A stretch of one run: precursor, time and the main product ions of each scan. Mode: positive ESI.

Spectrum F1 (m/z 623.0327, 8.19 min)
125.9633 [4] / 269.9229 [4] / 289.9291 [6] / 290.9171 [5] / 329.9490 [4] / 331.9437 [8] / 333.9383 [4] / 351.9516 [5] / 353.9465 [4] / 373.9561 [4] / 393.9647 [20] / 413.9706 [13] / 415.9666 [9] / 455.9834 [18] / 457.9786 [5] / 475.9890 [20] / 477.9866 [33] / 478.9863 [4] / 540.0043 [86] / 541.0078 [10] / 558.0153 [23] / 559.0196 [4] / 623.0321 [100]

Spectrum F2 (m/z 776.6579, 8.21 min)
86.0620 [2] / 104.0760 [12] / 119.0603 [2] / 120.9371 [3] / 121.0716 [2] / 124.9727 [2] / 132.0748 [11] / 163.9859 [8] / 177.1450 [2] / 178.0840 [2] / 184.0528 [100] / 185.0577 [12] / 186.0572 [2] / 196.0538 [7] / 197.0590 [2] / 235.1113 [2] / 463.2157 [3] / 473.3589 [2] / 611.5574 [2] / 633.5255 [4] / 652.5346 [2] / 731.5016 [10] / 732.4991 [4] / 733.5040 [2] / 758.6440 [2] / 773.6290 [6] / 774.5889 [78] / 776.6575 [30]

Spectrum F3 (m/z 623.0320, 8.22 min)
289.9296 [5] / 291.9284 [4] / 331.9447 [9] / 351.9507 [8] / 353.9459 [4] / 373.9567 [4] / 391.9670 [4] / 393.9646 [22] / 413.9702 [13] / 415.9676 [12] / 455.9836 [14] / 457.9767 [5] / 475.9915 [17] / 477.9863 [34] / 478.9898 [4] / 540.0046 [87] / 541.0088 [11] / 558.0174 [26] / 559.0176 [4] / 623.0323 [100]

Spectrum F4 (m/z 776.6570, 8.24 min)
104.0768 [15] / 120.9393 [2] / 124.9743 [2] / 132.0755 [6] / 133.0787 [2] / 139.0500 [2] / 149.1095 [3] / 163.9849 [10] / 184.0527 [100] / 185.0553 [13] / 186.0587 [4] / 189.1442 [2] / 196.0546 [9] / 201.1432 [2] / 262.2391 [2] / 305.2027 [3] / 307.2878 [2] / 437.1799 [2] / 611.5358 [2] / 633.5258 [4] / 634.5267 [2] / 731.5031 [10] / 732.5072 [6] / 772.6100 [2] / 773.5524 [3] / 773.6251 [11] / 774.5901 [86] / 776.6568 [36]

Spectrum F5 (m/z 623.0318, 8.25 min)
289.9316 [4] / 331.9438 [7] / 351.9512 [6] / 393.9655 [13] / 413.9698 [9] / 415.9657 [10] / 455.9837 [13] / 457.9804 [5] / 475.9895 [15] / 477.9859 [25] / 540.0042 [73] / 541.0063 [9] / 558.0162 [25] / 623.0318 [100]

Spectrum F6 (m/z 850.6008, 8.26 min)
85.0692 [4] / 99.0857 [4] / 141.1393 [5] / 184.0530 [100] / 185.0589 [4] / 186.0567 [4] / 199.1282 [4] / 207.9784 [3] / 253.2739 [5] / 283.0021 [4] / 313.2615 [4] / 338.2980 [5] / 415.3125 [7] / 426.2905 [7] / 665.5884 [67] / 666.5905 [33] / 667.5959 [11] / 703.4642 [4] / 731.4991 [6] / 790.5695 [8] / 791.5238 [5] / 791.5819 [4] / 847.6409 [4] / 848.5237 [4] / 848.5711 [5] / 848.6500 [13] / 848.7258 [4] / 850.5891 [4]

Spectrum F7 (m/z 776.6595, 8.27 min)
97.0722 [2] / 104.0766 [17] / 105.0807 [3] / 120.9397 [6] / 124.9718 [3] / 132.0752 [10] / 146.9608 [2] / 147.0905 [2] / 163.9842 [3] / 184.0526 [100] / 185.0555 [13] / 186.0581 [5] / 196.0535 [6] / 267.1033 [2] / 305.2033 [2] / 307.2906 [2] / 445.3666 [3] / 463.2229 [5] / 518.4915 [2] / 633.5286 [4] / 634.5229 [2] / 731.5055 [11] / 732.4974 [6] / 733.4868 [2] / 773.4747 [2] / 773.6197 [8] / 774.5911 [82] / 776.6599 [33]

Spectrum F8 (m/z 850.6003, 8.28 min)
113.1021 [5] / 127.1205 [6] / 184.0532 [100] / 185.0556 [12] / 185.1095 [4] / 207.9793 [7] / 283.0104 [6] / 309.3011 [5] / 313.2736 [5] / 321.3110 [4] / 391.2033 [4] / 413.2975 [4] / 415.3126 [13] / 416.3107 [7] / 426.3021 [5] / 427.3003 [4] / 665.5912 [66] / 666.5883 [44] / 667.5976 [13] / 731.4998 [11] / 732.5086 [4] / 768.5931 [5] / 790.5763 [13] / 791.5854 [5] / 847.6010 [4] / 848.5520 [6] / 848.6897 [12] / 850.5944 [7]

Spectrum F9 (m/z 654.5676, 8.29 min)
84.9949 [13] / 85.9999 [2] / 95.0510 [2] / 144.0765 [3] / 161.1107 [2] / 175.1303 [2] / 184.0539 [4] / 219.1942 [3] / 235.1141 [3] / 237.0959 [3] / 239.2208 [5] / 257.2334 [4] / 262.2443 [2] / 269.1598 [3] / 297.1928 [3] / 297.2803 [2] / 311.2786 [2] / 323.1357 [2] / 325.1618 [3] / 337.1170 [2] / 339.1803 [5] / 339.2444 [6] / 396.3019 [4] / 398.3159 [4] / 611.5488 [2] / 652.4641 [3] / 652.5492 [20] / 654.5659 [100]

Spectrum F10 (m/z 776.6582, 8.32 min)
86.0634 [4] / 95.0543 [2] / 104.0767 [13] / 105.0795 [2] / 120.9375 [4] / 124.9736 [2] / 128.1199 [2] / 132.0748 [6] / 163.9850 [7] / 178.0870 [3] / 184.0526 [100] / 185.0547 [11] / 196.0530 [7] / 262.2355 [2] / 263.1437 [2] / 305.2055 [2] / 307.2879 [2] / 361.2614 [2] / 472.3652 [2] / 633.5164 [3] / 731.4984 [9] / 732.5002 [5] / 733.4989 [2] / 773.5354 [2] / 773.6268 [7] / 774.5908 [84] / 774.9868 [2] / 776.6554 [25]

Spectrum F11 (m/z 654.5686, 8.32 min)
84.9939 [8] / 97.0696 [3] / 123.0899 [2] / 135.0940 [4] / 144.0762 [7] / 181.0629 [2] / 184.8693 [2] / 207.1543 [2] / 237.2011 [2] / 239.2196 [4] / 269.1614 [3] / 278.2717 [2] / 297.1174 [2] / 311.2089 [3] / 339.1824 [4] / 339.2419 [12] / 340.2452 [3] / 341.1967 [3] / 355.2141 [3] / 357.1705 [2] / 396.3015 [2] / 398.3106 [4] / 516.5090 [2] / 610.5437 [2] / 652.3733 [2] / 652.4465 [2] / 652.5522 [22] / 654.5667 [100]

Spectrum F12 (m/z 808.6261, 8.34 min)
113.1036 [1] / 124.9724 [1] / 184.0526 [100] / 185.0557 [6] / 196.0544 [16] / 294.3027 [1] / 415.3167 [11] / 416.3172 [3] / 437.1882 [1] / 447.2813 [1] / 667.5989 [8] / 668.6028 [4] / 683.5056 [1] / 794.6089 [3] / 805.5456 [1] / 806.5839 [2] / 806.6723 [2] / 808.6331 [6]

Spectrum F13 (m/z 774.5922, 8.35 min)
86.0630 [2] / 104.0761 [5] / 120.9380 [1] / 132.0745 [4] / 163.9857 [3] / 184.0527 [100] / 185.0562 [7] / 186.0582 [3] / 731.5062 [2] / 732.4969 [3] / 733.5126 [1] / 771.6102 [2] / 772.6214 [8] / 774.5885 [36]

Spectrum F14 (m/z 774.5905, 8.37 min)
86.0624 [2] / 104.0764 [5] / 120.9354 [1] / 132.0748 [4] / 149.1081 [1] / 163.9859 [2] / 184.0527 [100] / 185.0544 [7] / 186.0589 [3] / 633.5224 [1] / 731.4964 [4] / 771.6028 [3] / 772.6285 [9] / 774.5912 [35]

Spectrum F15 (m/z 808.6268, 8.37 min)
85.0684 [2] / 86.0648 [2] / 107.0559 [1] / 124.9724 [1] / 147.0922 [1] / 184.0525 [100] / 185.0550 [5] / 186.0576 [1] / 196.0539 [14] / 197.0551 [1] / 313.2633 [1] / 392.2829 [1] / 415.3138 [12] / 416.3172 [4] / 667.6013 [7] / 668.6117 [4] / 794.6057 [3] / 795.6063 [1] / 806.5382 [1] / 806.5817 [2] / 806.6546 [2] / 808.6331 [7]

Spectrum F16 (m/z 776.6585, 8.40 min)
81.0370 [1] / 86.0622 [2] / 97.0696 [2] / 104.0765 [17] / 105.0803 [3] / 120.9368 [2] / 128.1163 [2] / 132.0757 [7] / 151.1243 [1] / 159.0959 [2] / 163.9839 [7] / 184.0527 [100] / 185.0573 [9] / 186.0610 [3] / 196.0548 [5] / 305.1986 [2] / 307.2879 [4] / 308.2946 [1] / 472.3605 [1] / 518.3497 [2] / 633.5238 [2] / 634.5193 [2] / 731.5010 [7] / 732.5027 [4] / 733.5167 [2] / 773.6299 [9] / 774.5895 [78] / 776.6533 [24]

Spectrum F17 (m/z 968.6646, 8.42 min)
104.0765 [6] / 132.0758 [3] / 146.9568 [1] / 179.1280 [1] / 184.0530 [3] / 283.0069 [2] / 314.0895 [11] / 315.0911 [2] / 518.4919 [1] / 544.3621 [62] / 545.3694 [21] / 546.3660 [5] / 547.3635 [2] / 547.4535 [1] / 562.3735 [25] / 563.3740 [7] / 564.3919 [2] / 709.5051 [1] / 731.4954 [1] / 759.5303 [1] / 768.5880 [2] / 769.5819 [2] / 790.5670 [1] / 818.5870 [1] / 894.6438 [1] / 965.5896 [1] / 965.6979 [1] / 968.6635 [100]

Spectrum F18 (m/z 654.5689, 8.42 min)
84.9951 [13] / 89.0263 [2] / 97.0709 [2] / 103.0421 [2] / 109.0750 [3] / 144.0777 [5] / 153.1047 [2] / 159.1029 [2] / 209.1725 [3] / 219.1958 [6] / 239.2205 [3] / 240.2246 [2] / 253.1214 [2] / 283.1806 [3] / 311.2131 [2] / 339.1854 [4] / 339.2425 [12] / 340.2463 [2] / 341.1903 [2] / 346.7793 [2] / 355.1753 [2] / 398.3254 [2] / 516.5070 [3] / 608.5426 [2] / 651.4228 [3] / 651.5264 [2] / 652.5577 [17] / 654.5684 [100]

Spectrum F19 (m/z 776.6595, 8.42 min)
83.0533 [2] / 104.0766 [11] / 109.0714 [2] / 120.9379 [2] / 124.9708 [3] / 132.0749 [6] / 145.9704 [1] / 163.9852 [8] / 178.0855 [2] / 184.0528 [100] / 185.0558 [10] / 186.0578 [2] / 196.0523 [4] / 305.1978 [2] / 307.2856 [2] / 325.2665 [1] / 339.2799 [2] / 437.1880 [2] / 447.2769 [1] / 518.3535 [2] / 518.4824 [1] / 580.5163 [2] / 633.5247 [2] / 731.4966 [7] / 732.4967 [3] / 773.6218 [6] / 774.5912 [80] / 776.6579 [31]

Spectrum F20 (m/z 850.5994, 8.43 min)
71.0487 [5] / 85.0672 [5] / 121.0749 [4] / 131.0570 [3] / 154.9877 [3] / 169.1702 [6] / 184.0531 [100] / 185.0566 [10] / 197.0601 [3] / 321.3009 [4] / 323.2627 [4] / 338.3072 [3] / 397.3010 [3] / 415.3124 [9] / 416.3164 [6] / 499.3841 [4] / 588.5518 [3] / 665.5862 [69] / 666.5939 [38] / 667.5263 [4] / 667.5978 [15] / 731.5043 [8] / 733.5258 [4] / 768.5837 [3] / 790.5720 [7] / 847.6199 [3] / 848.6569 [13] / 850.6077 [5]

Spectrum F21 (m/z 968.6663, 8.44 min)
86.0649 [1] / 104.0778 [5] / 132.0738 [4] / 133.0763 [1] / 146.0563 [1] / 184.0527 [2] / 261.0974 [1] / 314.0911 [9] / 530.3484 [1] / 544.3611 [59] / 545.3649 [25] / 546.3644 [5] / 547.3619 [1] / 562.3715 [26] / 563.3783 [9] / 564.3806 [2] / 587.5483 [1] / 624.3329 [2] / 625.3265 [1] / 642.3356 [2] / 654.5671 [1] / 710.5079 [1] / 732.5099 [1] / 768.6031 [2] / 830.6024 [1] / 965.5196 [1] / 966.5504 [1] / 968.6653 [100]

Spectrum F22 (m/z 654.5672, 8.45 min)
83.0523 [2] / 84.9947 [12] / 93.0371 [1] / 95.0537 [1] / 137.1076 [2] / 144.0778 [2] / 189.1437 [3] / 209.1695 [1] / 210.9965 [1] / 219.1931 [2] / 239.2233 [1] / 257.2327 [5] / 269.0764 [1] / 297.1949 [2] / 312.2070 [1] / 312.2815 [2] / 339.1806 [2] / 339.2447 [14] / 340.1902 [2] / 340.2452 [3] / 341.1991 [1] / 355.1824 [2] / 369.1894 [1] / 398.3143 [2] / 534.5229 [1] / 651.4680 [1] / 652.5527 [12] / 654.5669 [100]

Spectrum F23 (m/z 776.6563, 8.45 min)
98.9525 [1] / 104.0760 [11] / 105.0798 [1] / 124.9730 [2] / 132.0755 [8] / 136.0948 [1] / 163.9842 [5] / 177.1420 [2] / 184.0527 [100] / 185.0567 [13] / 186.0529 [3] / 196.0560 [3] / 305.1966 [2] / 307.2844 [2] / 399.1970 [1] / 419.2473 [1] / 447.2855 [2] / 456.4107 [2] / 463.2180 [2] / 633.5219 [3] / 731.5042 [6] / 732.5054 [4] / 773.5139 [2] / 773.5709 [4] / 773.6252 [7] / 774.4606 [2] / 774.5920 [93] / 776.6565 [44]

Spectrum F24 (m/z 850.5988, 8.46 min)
104.0780 [6] / 141.1399 [4] / 184.0533 [100] / 203.1601 [3] / 207.9786 [4] / 283.0030 [4] / 307.2906 [3] / 313.2721 [4] / 338.2974 [5] / 349.2755 [3] / 415.3150 [13] / 416.3145 [5] / 425.2878 [6] / 426.2956 [5] / 563.5435 [4] / 589.5488 [3] / 665.5856 [75] / 666.5892 [30] / 667.6025 [7] / 668.6000 [4] / 731.4960 [6] / 732.5113 [5] / 790.5749 [8] / 791.5767 [6] / 847.6252 [4] / 848.5721 [7] / 848.6563 [12] / 848.6893 [13]

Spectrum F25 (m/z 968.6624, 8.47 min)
104.0762 [7] / 105.0800 [1] / 132.0745 [5] / 149.0728 [1] / 184.0506 [2] / 223.0790 [1] / 283.0055 [1] / 299.1822 [1] / 314.0880 [9] / 321.3002 [1] / 351.1616 [1] / 516.3716 [1] / 518.4812 [1] / 531.3566 [1] / 544.3614 [65] / 545.3655 [21] / 546.3672 [4] / 562.3729 [15] / 563.3805 [8] / 564.3843 [2] / 642.3417 [1] / 643.3334 [1] / 654.5425 [1] / 709.5335 [1] / 768.5920 [1] / 818.6053 [1] / 965.6562 [1] / 968.6655 [100]

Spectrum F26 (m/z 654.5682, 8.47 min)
84.9949 [8] / 95.0535 [2] / 109.0713 [2] / 144.0757 [4] / 170.0944 [1] / 179.0473 [2] / 219.1938 [2] / 237.0925 [1] / 237.2040 [2] / 239.2211 [2] / 241.1294 [1] / 255.1471 [1] / 275.2488 [2] / 297.2682 [2] / 311.1333 [1] / 311.2134 [2] / 311.2823 [2] / 329.2332 [2] / 339.1786 [1] / 339.2445 [12] / 340.2495 [5] / 355.1784 [1] / 396.3179 [1] / 398.3218 [2] / 610.5511 [2] / 652.2991 [1] / 652.5513 [14] / 654.5659 [100]

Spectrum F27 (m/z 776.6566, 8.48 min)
81.0376 [2] / 86.0626 [1] / 97.0700 [2] / 104.0773 [17] / 120.9410 [2] / 124.9727 [2] / 132.0751 [9] / 163.9859 [6] / 183.0482 [1] / 184.0531 [100] / 185.0564 [15] / 186.0526 [3] / 196.0558 [3] / 237.0942 [1] / 305.2011 [3] / 347.1697 [2] / 409.3737 [2] / 463.2191 [2] / 611.5429 [2] / 633.5232 [3] / 715.5284 [1] / 731.4991 [7] / 732.5043 [5] / 733.5102 [1] / 772.6210 [1] / 773.6193 [7] / 774.5908 [96] / 776.6551 [38]

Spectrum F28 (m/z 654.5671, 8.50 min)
84.9946 [12] / 109.0744 [2] / 111.0870 [2] / 121.0720 [2] / 144.0753 [5] / 157.0264 [2] / 163.1244 [2] / 191.1575 [2] / 209.0591 [3] / 209.1712 [2] / 237.0940 [2] / 239.2229 [3] / 257.2320 [3] / 269.1649 [3] / 283.1781 [2] / 291.1065 [2] / 311.2130 [4] / 312.2118 [2] / 339.1795 [2] / 339.2454 [10] / 340.2473 [3] / 341.2506 [2] / 398.3215 [3] / 610.5508 [3] / 651.6088 [2] / 651.6643 [2] / 652.5551 [15] / 654.5676 [100]

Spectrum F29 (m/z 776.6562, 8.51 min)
72.9927 [2] / 86.0621 [2] / 104.0764 [18] / 120.9393 [2] / 132.0756 [7] / 147.0897 [1] / 161.1088 [1] / 163.9863 [5] / 184.0534 [100] / 185.0563 [14] / 186.0592 [2] / 196.0548 [4] / 305.2016 [5] / 307.2897 [2] / 381.3490 [1] / 409.3769 [2] / 419.2444 [1] / 456.3900 [2] / 518.4924 [1] / 633.5222 [4] / 634.5349 [1] / 731.4999 [7] / 732.5027 [3] / 758.6331 [2] / 759.6473 [3] / 773.6219 [10] / 774.5903 [97] / 776.6571 [34]

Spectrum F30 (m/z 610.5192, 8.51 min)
83.0507 [9] / 97.0708 [17] / 167.0362 [12] / 184.0548 [9] / 202.1266 [9] / 203.1595 [10] / 223.0450 [35] / 224.0479 [13] / 225.0275 [19] / 255.1994 [10] / 266.9893 [15] / 283.2506 [46] / 284.2505 [16] / 284.9989 [46] / 285.9970 [17] / 299.0499 [19] / 300.0483 [9] / 311.2679 [9] / 355.0614 [100] / 356.0594 [36] / 357.0580 [15] / 359.0194 [25] / 371.0937 [32] / 372.0970 [10] / 409.3777 [16] / 429.0825 [12] / 607.3369 [11] / 610.5209 [98]

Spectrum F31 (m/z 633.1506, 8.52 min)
356.0617 [1] / 357.0604 [1] / 633.1500 [100]

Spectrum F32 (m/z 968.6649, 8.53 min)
104.0770 [6] / 105.0827 [1] / 132.0749 [4] / 178.0844 [1] / 184.0524 [2] / 314.0901 [8] / 315.0884 [1] / 361.2641 [1] / 365.1509 [1] / 486.2791 [1] / 544.2815 [1] / 544.3621 [57] / 545.3647 [23] / 546.3721 [5] / 547.3672 [1] / 547.4016 [1] / 562.3716 [22] / 563.3734 [7] / 564.3765 [2] / 605.4289 [1] / 633.1505 [1] / 635.5397 [1] / 762.5616 [1] / 768.6008 [1] / 831.6129 [1] / 965.5695 [1] / 965.7155 [1] / 968.6639 [100]

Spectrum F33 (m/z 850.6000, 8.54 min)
85.0678 [4] / 104.0749 [3] / 127.1192 [5] / 141.1373 [4] / 147.0914 [4] / 149.1064 [4] / 157.0786 [4] / 161.1078 [5] / 183.1878 [4] / 184.0528 [100] / 185.0529 [5] / 293.2730 [3] / 338.2894 [4] / 413.3043 [4] / 415.3144 [10] / 423.2314 [4] / 425.2922 [5] / 426.2949 [7] / 541.1606 [4] / 665.5866 [79] / 666.5912 [46] / 667.5909 [12] / 731.4919 [6] / 790.5718 [8] / 791.5774 [6] / 847.5502 [5] / 848.5733 [7] / 848.6781 [12]

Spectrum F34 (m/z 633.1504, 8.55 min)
123.0129 [1] / 123.0517 [1] / 131.0575 [1] / 147.0922 [1] / 184.8711 [1] / 223.0444 [1] / 224.1070 [1] / 271.1088 [1] / 309.2680 [1] / 311.2901 [1] / 323.1891 [1] / 331.0742 [1] / 335.2179 [1] / 344.8392 [1] / 355.0651 [1] / 357.0552 [1] / 375.2080 [1] / 433.2272 [1] / 571.4593 [1] / 573.4816 [1] / 592.4489 [1] / 629.5256 [1] / 630.4835 [1] / 630.5326 [1] / 630.6277 [1] / 631.4612 [1] / 631.5438 [1] / 633.1497 [100]

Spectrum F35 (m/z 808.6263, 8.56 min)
86.0633 [1] / 124.9712 [2] / 128.1163 [1] / 172.9955 [1] / 184.0527 [100] / 185.0561 [5] / 196.0530 [12] / 197.0589 [1] / 392.2822 [1] / 415.3152 [11] / 416.3167 [3] / 447.2840 [2] / 667.6021 [7] / 668.6076 [3] / 794.6068 [4] / 795.6053 [1] / 806.6511 [1] / 808.6308 [7]

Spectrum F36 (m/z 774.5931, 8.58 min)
86.0624 [1] / 104.0763 [7] / 120.9379 [1] / 124.9713 [1] / 132.0771 [2] / 163.9854 [2] / 184.0528 [100] / 185.0556 [8] / 186.0582 [3] / 255.1928 [1] / 463.2206 [1] / 731.5048 [2] / 771.6006 [2] / 772.6227 [8] / 774.5916 [39]

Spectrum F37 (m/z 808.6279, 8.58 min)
98.0652 [1] / 124.9745 [2] / 184.0526 [100] / 185.0562 [5] / 189.1432 [1] / 196.0536 [12] / 197.0578 [1] / 198.0701 [2] / 321.3034 [1] / 415.3141 [11] / 416.3199 [5] / 437.1916 [1] / 667.6023 [7] / 668.6088 [3] / 669.6115 [1] / 794.6076 [4] / 805.5262 [1] / 805.6494 [1] / 806.6151 [1] / 806.6788 [2] / 808.6385 [5]

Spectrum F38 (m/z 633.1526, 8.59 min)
83.0532 [3] / 121.0738 [3] / 179.0486 [2] / 181.0644 [3] / 209.0595 [2] / 226.8577 [3] / 236.1215 [2] / 237.0942 [4] / 242.8307 [2] / 281.1185 [3] / 282.2636 [3] / 283.2525 [4] / 291.1831 [2] / 309.2790 [3] / 317.1599 [2] / 361.2549 [2] / 475.3414 [2] / 543.4426 [2] / 577.3113 [3] / 611.4996 [2] / 630.5339 [3] / 631.3848 [2] / 631.4770 [9] / 631.5392 [3] / 633.1503 [100]

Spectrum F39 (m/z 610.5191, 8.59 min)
97.0703 [15] / 106.0440 [8] / 121.0735 [7] / 123.0896 [6] / 135.0900 [9] / 147.0910 [6] / 149.0054 [6] / 201.1412 [7] / 202.1242 [13] / 223.0467 [8] / 255.1917 [6] / 255.2178 [10] / 283.2497 [74] / 284.2519 [17] / 284.9964 [14] / 296.2805 [8] / 311.2593 [8] / 312.2629 [7] / 335.1299 [6] / 355.0565 [9] / 409.3752 [6] / 565.3453 [6] / 592.6076 [6] / 593.4192 [7] / 593.6137 [10] / 608.4943 [6] / 608.5591 [6] / 610.5167 [100]

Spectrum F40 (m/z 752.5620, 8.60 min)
81.0356 [4] / 95.0543 [5] / 119.0571 [9] / 121.0728 [5] / 129.0322 [4] / 131.0576 [5] / 133.0741 [9] / 147.0922 [4] / 171.0971 [6] / 184.0533 [34] / 185.0572 [9] / 186.0589 [7] / 203.1622 [13] / 269.2128 [6] / 294.3056 [10] / 307.2891 [16] / 321.3063 [5] / 330.2722 [5] / 361.2655 [100] / 362.2704 [23] / 392.2862 [29] / 393.2910 [6] / 419.2491 [5] / 437.1888 [5] / 611.5410 [8] / 613.5529 [4] / 709.5145 [4] / 750.6430 [10]

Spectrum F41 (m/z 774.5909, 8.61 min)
86.0627 [1] / 104.0759 [8] / 120.9377 [1] / 124.9726 [2] / 132.0757 [5] / 163.9843 [2] / 184.0526 [100] / 185.0564 [9] / 186.0582 [2] / 307.2901 [1] / 633.5285 [1] / 634.5212 [1] / 731.5005 [2] / 732.5098 [1] / 771.5966 [2] / 772.6241 [8] / 774.5895 [40]

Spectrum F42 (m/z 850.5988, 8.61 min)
85.0677 [5] / 95.0526 [4] / 99.0855 [6] / 143.0578 [3] / 183.0993 [3] / 184.0533 [100] / 185.0558 [6] / 187.1273 [4] / 246.0717 [3] / 313.2646 [8] / 327.3177 [3] / 338.2958 [3] / 339.2549 [5] / 407.2901 [3] / 415.3159 [16] / 416.3147 [6] / 426.2935 [7] / 538.2785 [3] / 665.5880 [72] / 666.5881 [32] / 667.5917 [11] / 731.5015 [4] / 768.6006 [3] / 790.5740 [5] / 791.5817 [4] / 808.6421 [3] / 847.6473 [5] / 848.6630 [15]

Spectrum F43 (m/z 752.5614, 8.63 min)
91.0218 [9] / 104.0759 [6] / 107.0547 [6] / 119.0578 [6] / 121.0726 [10] / 129.0274 [6] / 157.0771 [5] / 159.0928 [5] / 161.1107 [5] / 175.0902 [5] / 184.0524 [32] / 185.0557 [6] / 186.0569 [9] / 203.1602 [12] / 269.2079 [6] / 294.3007 [9] / 307.2869 [17] / 321.3059 [8] / 330.2701 [5] / 361.2638 [100] / 362.2684 [25] / 363.2737 [7] / 392.2858 [20] / 419.2482 [8] / 611.5392 [14] / 613.5488 [20] / 614.5526 [5] / 750.6324 [9]

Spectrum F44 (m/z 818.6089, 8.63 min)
86.0631 [11] / 121.0717 [4] / 146.9567 [23] / 184.0525 [74] / 185.0558 [8] / 186.0570 [3] / 203.1650 [2] / 237.0942 [3] / 311.2644 [2] / 321.3082 [3] / 591.4965 [16] / 592.4980 [5] / 613.5533 [12] / 614.5519 [6] / 618.4719 [3] / 635.5353 [38] / 636.5450 [10] / 637.5522 [4] / 759.5329 [100] / 760.5354 [49] / 761.5405 [11] / 762.5477 [3] / 763.5144 [10] / 814.6188 [5] / 815.6308 [7] / 816.6196 [6] / 816.6780 [3] / 818.6033 [66]

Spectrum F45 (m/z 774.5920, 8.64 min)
86.0637 [1] / 104.0765 [7] / 120.9382 [2] / 132.0760 [3] / 163.9871 [3] / 184.0526 [100] / 185.0559 [8] / 186.0567 [3] / 633.5251 [1] / 731.5010 [2] / 732.5052 [2] / 771.6014 [1] / 772.6241 [9] / 774.5909 [41]

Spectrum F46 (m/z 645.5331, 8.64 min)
97.0717 [5] / 107.0571 [5] / 109.0717 [4] / 121.0745 [5] / 135.0898 [5] / 151.1258 [4] / 256.2502 [10] / 262.2408 [29] / 263.2414 [6] / 264.2550 [78] / 265.2582 [18] / 280.2514 [39] / 281.2538 [9] / 327.2150 [4] / 500.4775 [55] / 501.4831 [16] / 502.4963 [83] / 503.4993 [32] / 504.5051 [5] / 518.4888 [56] / 519.4910 [25] / 520.5078 [100] / 521.5101 [38] / 522.5197 [49] / 523.5247 [18] / 627.5232 [6] / 628.5283 [6] / 643.5036 [4]

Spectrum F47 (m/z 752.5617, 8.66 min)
91.0215 [6] / 109.0706 [8] / 119.0570 [6] / 131.0600 [6] / 135.0908 [6] / 157.0778 [5] / 161.1064 [6] / 184.0529 [34] / 185.0569 [11] / 186.0574 [6] / 203.1595 [10] / 269.2103 [8] / 294.3036 [17] / 307.2899 [13] / 321.3058 [7] / 330.2676 [7] / 361.2668 [100] / 362.2708 [18] / 392.2844 [26] / 393.2862 [8] / 419.2452 [10] / 423.2185 [7] / 611.5386 [7] / 612.5407 [9] / 613.5549 [25] / 749.6083 [5] / 750.6184 [14] / 752.5576 [9]

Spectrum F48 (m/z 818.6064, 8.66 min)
86.0636 [7] / 97.0687 [3] / 124.9727 [3] / 146.9580 [30] / 184.0529 [87] / 185.0580 [4] / 186.0573 [2] / 196.0552 [3] / 353.2561 [6] / 591.4945 [11] / 592.5004 [10] / 593.5352 [2] / 613.5564 [14] / 614.5601 [10] / 615.5604 [3] / 635.5385 [27] / 636.5460 [14] / 637.5474 [5] / 759.5328 [100] / 760.5358 [53] / 761.5438 [14] / 762.5440 [3] / 763.5188 [8] / 764.5085 [4] / 814.6231 [3] / 815.6343 [7] / 816.6453 [8] / 818.6054 [66]

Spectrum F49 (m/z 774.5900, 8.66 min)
104.0766 [9] / 124.9714 [2] / 132.0763 [2] / 163.9875 [2] / 178.0863 [2] / 184.0527 [100] / 185.0560 [8] / 186.0554 [2] / 633.5353 [1] / 731.4946 [2] / 732.5049 [1] / 733.5132 [1] / 771.6058 [2] / 772.6249 [7] / 774.5903 [46]

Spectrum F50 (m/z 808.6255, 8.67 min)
86.0631 [2] / 104.0753 [1] / 124.9732 [2] / 172.9960 [1] / 184.0529 [100] / 185.0557 [7] / 196.0533 [12] / 198.0697 [1] / 415.3131 [11] / 416.3175 [2] / 667.6078 [5] / 668.6101 [5] / 794.6109 [3] / 795.6123 [1] / 805.5377 [1] / 805.6386 [1] / 806.6705 [2] / 808.6314 [7]

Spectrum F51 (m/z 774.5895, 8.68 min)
86.0639 [1] / 104.0765 [10] / 120.9378 [1] / 124.9730 [1] / 132.0762 [4] / 163.9868 [2] / 178.0847 [1] / 184.0530 [100] / 185.0547 [5] / 186.0580 [2] / 633.5285 [1] / 731.5004 [2] / 732.5044 [1] / 771.6023 [2] / 772.6247 [7] / 774.5921 [40]

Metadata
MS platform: maXis
Run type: blank
Method: C18 reverse phase, ESI positive, maXis
Project: Sarcophyton coral samples from Palau
